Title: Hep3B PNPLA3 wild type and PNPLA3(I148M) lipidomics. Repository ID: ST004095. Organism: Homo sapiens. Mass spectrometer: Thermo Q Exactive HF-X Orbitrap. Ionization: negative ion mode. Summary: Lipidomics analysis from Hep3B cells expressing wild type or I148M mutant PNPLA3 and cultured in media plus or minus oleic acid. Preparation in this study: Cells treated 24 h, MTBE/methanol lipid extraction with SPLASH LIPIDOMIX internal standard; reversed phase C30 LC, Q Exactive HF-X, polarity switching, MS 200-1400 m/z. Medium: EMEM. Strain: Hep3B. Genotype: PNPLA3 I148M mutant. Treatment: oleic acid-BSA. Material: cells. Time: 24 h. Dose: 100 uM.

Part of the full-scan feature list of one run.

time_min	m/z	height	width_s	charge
19.19	1476.9976	2.2e5	22	-
19.19	1584.9387	7.0e4	10	1
19.19	300.9197	3.9e4	70	-
19.19	1562.9511	3.5e4	6	-
19.21	528.4697	1.5e5	89	1
19.21	500.4385	1.2e5	85	-
19.21	569.5141	7.6e4	56	-
19.21	1429.9911	7.2e4	12	-
19.21	597.5455	5.1e4	36	-
19.21	288.1397	4.3e4	32	-
19.21	761.6045	4.2e4	48	-
19.21	557.5028	4.1e4	28	-
19.21	229.1078	3.8e4	43	-
19.22	611.5615	1.7e5	70	-
19.22	1609.9497	6.8e4	8	1
19.22	455.4105	6.0e4	94	-
19.22	587.4716	4.2e4	36	-
19.22	290.8656	4.0e4	7	-
19.22	723.6856	3.6e4	33	-
19.24	1473.9762	3.0e5	11	1
19.24	725.4950	1.2e5	10	2
19.24	1541.9631	1.1e5	11	1
19.24	702.5872	7.2e4	101	-
19.25	565.5563	2.3e5	83	1
19.25	708.6888	4.5e4	5	-
19.25	570.5166	3.9e4	27	-
19.27	862.6853	5.6e4	6	1
19.27	230.9858	3.6e4	43	-
19.27	668.6265	3.5e4	38	-
19.29	1294.1248	7.6e4	5	1
19.29	482.3356	4.1e4	26	-
19.29	581.1376	3.9e4	37	-
19.31	1413.9792	1.2e5	11	-
19.36	1414.9824	1.0e5	10	1
19.36	650.8683	3.6e4	18	-
19.38	1479.0132	1.6e5	10	-
19.39	541.4831	8.4e4	87	-
19.39	624.8679	4.5e4	9	-
19.39	540.9053	3.8e4	5	-
19.39	401.9253	3.8e4	15	-
